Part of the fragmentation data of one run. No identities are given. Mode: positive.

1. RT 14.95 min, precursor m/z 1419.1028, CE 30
184.072	919
191.059	775
244.989	999
377.946	780
628.908	929

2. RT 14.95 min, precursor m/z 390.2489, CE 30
88.112	74
149.023	999
167.034	80
353.927	68

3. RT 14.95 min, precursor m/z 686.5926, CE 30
78.396	642
94.602	582
113.060	999
136.923	669

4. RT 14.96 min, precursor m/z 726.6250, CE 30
96.175	979
209.991	868
341.648	999
674.975	987

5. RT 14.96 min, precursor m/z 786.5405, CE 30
104.106	21
164.008	22
170.058	37
184.073	999
185.076	25
617.553	78
645.524	31

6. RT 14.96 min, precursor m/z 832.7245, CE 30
102.055	279
102.128	338
149.094	304
184.074	999
223.232	258
695.803	290

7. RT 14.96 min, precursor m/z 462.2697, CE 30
54.300	755
64.063	831
85.668	772
99.626	747
102.127	999
108.707	706
117.503	806

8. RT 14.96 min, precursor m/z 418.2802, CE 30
63.669	570
71.644	503
88.112	999
90.260	545
176.267	569
213.835	551
226.012	510
228.314	757

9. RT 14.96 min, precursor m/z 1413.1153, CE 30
250.871	259
458.572	236
617.551	999
743.434	277

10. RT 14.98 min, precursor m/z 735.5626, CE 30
184.073	79
592.538	296
593.540	490
594.546	999

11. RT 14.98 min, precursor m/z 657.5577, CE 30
89.059	999
113.059	743
114.063	529
125.133	361
133.086	888
475.768	396

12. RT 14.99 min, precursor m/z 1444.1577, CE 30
166.911	458
184.074	980
306.331	500
339.290	662
575.540	999
682.652	492

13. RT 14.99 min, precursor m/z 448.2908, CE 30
59.289	237
80.650	228
83.301	198
83.512	189
88.112	999
122.352	212
131.869	218
268.027	216
299.438	214
307.471	194

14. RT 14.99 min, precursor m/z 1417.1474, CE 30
184.073	999
253.497	559
415.449	492
814.231	508

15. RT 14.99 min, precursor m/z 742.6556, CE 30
88.076	15
88.112	999
95.085	19
135.116	17
178.902	16
184.074	36
363.291	21
364.294	51
365.294	22
561.630	15
601.557	19
683.369	16

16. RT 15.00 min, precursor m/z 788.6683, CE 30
86.096	26
125.000	16
184.073	999
185.077	11

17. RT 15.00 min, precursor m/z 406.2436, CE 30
51.047	766
91.968	801
194.097	905
253.874	843
306.902	929
307.675	999

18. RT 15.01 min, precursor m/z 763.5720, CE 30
86.096	31
125.000	11
184.073	999
185.077	120
186.077	12

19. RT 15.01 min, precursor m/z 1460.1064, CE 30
184.074	76
339.289	465
390.277	116
516.495	56
590.341	57
591.536	999
592.537	114
617.559	67
1098.657	67

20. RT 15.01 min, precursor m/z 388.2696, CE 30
52.867	278
54.648	261
56.786	288
59.791	284
88.112	999
101.568	266
107.455	282
146.762	257
322.839	261

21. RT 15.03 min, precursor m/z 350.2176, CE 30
60.915	744
67.762	814
67.870	744
76.409	697
90.828	789
94.481	825
100.145	716
125.096	999
258.616	745

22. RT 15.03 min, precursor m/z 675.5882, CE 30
113.059	870
178.229	702
285.242	999
336.739	837

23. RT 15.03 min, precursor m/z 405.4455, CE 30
52.650	525
59.060	999
102.245	672
109.508	559
116.354	556
174.804	622

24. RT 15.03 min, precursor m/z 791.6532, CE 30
86.097	47
91.903	17
120.966	21
125.000	17
133.087	16
164.009	62
184.073	999
185.077	139
186.078	65
264.879	17
629.560	27
651.536	59
654.189	19
749.521	24

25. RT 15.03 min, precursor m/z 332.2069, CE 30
60.723	652
64.270	734
81.985	693
94.032	669
110.447	699
113.160	941
155.730	667
169.087	999

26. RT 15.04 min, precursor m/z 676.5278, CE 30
86.557	375
101.621	416
231.688	358
265.426	466
285.244	999

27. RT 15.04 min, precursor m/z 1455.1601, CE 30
337.970	272
339.290	999
679.885	298
878.125	286

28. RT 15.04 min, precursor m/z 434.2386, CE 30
59.060	893
66.916	621
88.112	999
102.128	627

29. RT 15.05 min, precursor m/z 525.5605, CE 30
85.120	441
89.059	999
133.086	885
177.112	440
229.277	401

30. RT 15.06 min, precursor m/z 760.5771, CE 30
86.096	31
125.000	17
184.073	999
185.077	103

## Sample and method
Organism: Caenorhabditis elegans
MS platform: Thermo Orbitrap ID-X Tribrid
Time: day 1 adult
Medium: NGM plates with OP50, 51 mM NaCl
Material: whole worms (day 1 adults)
Genotype: wild type
Method: positive mode lipidomics, C18
This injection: sample source: C.Elegans tissue
Dataset: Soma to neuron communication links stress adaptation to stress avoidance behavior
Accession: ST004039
